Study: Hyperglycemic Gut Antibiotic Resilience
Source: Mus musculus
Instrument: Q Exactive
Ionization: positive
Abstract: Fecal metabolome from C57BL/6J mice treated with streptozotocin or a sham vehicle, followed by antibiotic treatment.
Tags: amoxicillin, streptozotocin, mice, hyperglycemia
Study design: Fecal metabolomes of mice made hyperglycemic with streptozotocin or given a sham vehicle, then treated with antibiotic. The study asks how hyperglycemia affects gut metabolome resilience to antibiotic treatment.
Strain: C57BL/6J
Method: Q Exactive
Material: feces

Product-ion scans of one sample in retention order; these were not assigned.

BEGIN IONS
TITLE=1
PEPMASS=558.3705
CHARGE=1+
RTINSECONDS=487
74.0954 100
341.2990 14
57.0693 13
133.0990 12
420.9918 4
459.2577 3
56.0313 3
86.9359 3
88.0268 3
50.9510 2
91.0527 2
END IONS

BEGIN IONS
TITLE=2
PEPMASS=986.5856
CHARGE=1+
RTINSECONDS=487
133.0992 100
149.0938 24
91.0529 19
189.1094 17
485.2835 17
337.1951 13
171.0995 12
85.0635 9
127.0734 9
57.0693 9
111.0787 7
153.0887 7
69.0690 7
81.0686 6
END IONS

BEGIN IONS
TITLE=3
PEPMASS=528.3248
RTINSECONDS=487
133.0993 100
149.0941 23
91.0528 23
189.1095 21
57.0693 11
85.0638 9
153.0897 8
140.0846 7
105.0682 7
386.3262 7
111.0786 7
147.9867 7
69.0326 6
79.0530 6
END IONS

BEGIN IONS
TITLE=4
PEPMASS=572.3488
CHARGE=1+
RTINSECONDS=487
88.0744 100
133.0993 53
70.0642 21
149.0942 12
91.0528 12
171.0996 10
189.1092 9
426.2023 7
285.1503 7
127.0739 7
97.8629 6
57.0692 6
135.1409 5
334.8423 5
END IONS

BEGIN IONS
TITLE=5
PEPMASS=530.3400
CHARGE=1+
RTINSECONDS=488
133.0993 100
189.1093 23
149.0939 20
171.0991 16
91.0529 12
85.0635 11
57.0693 6
127.0736 6
485.2838 6
153.0886 6
111.0787 5
337.1950 5
79.0530 4
147.0786 4
END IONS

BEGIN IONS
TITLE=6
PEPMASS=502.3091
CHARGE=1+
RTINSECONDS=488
133.0992 100
149.0939 32
91.0528 23
189.1094 17
171.0990 17
85.0635 12
57.0693 9
111.0788 9
79.0530 8
127.0735 7
153.0887 7
81.0687 7
85.0271 7
69.0690 6
END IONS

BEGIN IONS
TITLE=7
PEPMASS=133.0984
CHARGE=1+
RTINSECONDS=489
91.0529 100
133.0993 30
105.0683 19
104.0606 12
99.0049 2
98.0056 2
88.0202 2
57.0326 2
56.0488 1
END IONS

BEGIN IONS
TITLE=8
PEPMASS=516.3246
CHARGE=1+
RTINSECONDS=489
133.0993 100
149.0939 29
189.1092 21
171.0990 19
91.0529 19
85.0636 13
57.0693 12
111.0788 9
127.0733 9
153.0891 9
69.0690 8
79.0531 6
85.0272 5
337.1951 5
END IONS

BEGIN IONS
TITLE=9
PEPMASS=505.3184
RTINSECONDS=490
133.0993 100
134.1026 70
91.0530 29
149.0938 25
57.0693 19
135.1058 17
150.0974 17
171.0989 15
172.1020 13
69.0689 13
189.1091 12
92.0564 11
81.0687 11
85.0638 11
END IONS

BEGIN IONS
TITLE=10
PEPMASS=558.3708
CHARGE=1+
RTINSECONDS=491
74.0954 100
341.2999 18
57.0692 13
133.0990 11
262.9953 6
383.1456 5
108.0567 5
67.0535 5
194.1109 5
145.0336 5
91.0527 4
111.9215 4
63.9080 4
END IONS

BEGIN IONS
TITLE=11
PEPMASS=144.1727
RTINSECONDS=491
121.9644 100
62.9283 34
144.1727 24
88.1107 6
102.1263 6
57.0693 5
103.9540 3
131.9601 1
END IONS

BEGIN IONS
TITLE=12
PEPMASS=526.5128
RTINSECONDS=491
526.5117 100
283.2589 53
270.2748 48
57.0693 26
88.0744 23
102.0900 18
70.0642 18
71.0845 8
338.8778 6
103.8732 6
56.9242 6
72.9728 5
END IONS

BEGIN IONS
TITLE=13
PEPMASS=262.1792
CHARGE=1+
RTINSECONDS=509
262.1791 100
58.0652 32
57.0699 15
133.0640 6
END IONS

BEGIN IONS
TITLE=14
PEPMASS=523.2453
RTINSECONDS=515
523.2451 100
57.0700 8
270.3166 8
58.0655 6
71.0853 4
102.9854 3
370.2884 3
298.3453 3
289.7503 3
399.3612 3
240.1290 3
86.8901 3
END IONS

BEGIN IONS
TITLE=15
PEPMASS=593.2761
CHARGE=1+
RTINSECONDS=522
593.2748 100
533.2563 35
460.2243 16
142.9079 7
431.1823 5
312.8635 5
403.1970 5
END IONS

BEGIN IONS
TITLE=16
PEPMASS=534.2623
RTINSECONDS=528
534.2625 100
461.2330 56
433.2391 36
447.2171 18
418.2149 10
519.2412 7
403.1940 6
419.2216 6
431.1863 5
489.5167 5
92.9179 4
END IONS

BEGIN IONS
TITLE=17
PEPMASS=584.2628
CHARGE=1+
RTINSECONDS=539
299.1389 100
584.2616 38
286.1310 37
211.0867 19
227.1185 17
225.1023 11
239.1183 7
119.0855 6
271.1429 6
271.1090 6
210.0914 6
213.1022 5
285.1227 4
257.1290 4
END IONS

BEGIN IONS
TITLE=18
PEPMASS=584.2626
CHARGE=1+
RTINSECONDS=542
299.1388 100
286.1311 42
584.2598 36
227.1180 22
211.0860 22
225.1018 12
271.1432 10
212.1313 8
239.1192 8
271.1081 7
199.0867 7
296.8524 7
285.1237 7
224.1091 7
END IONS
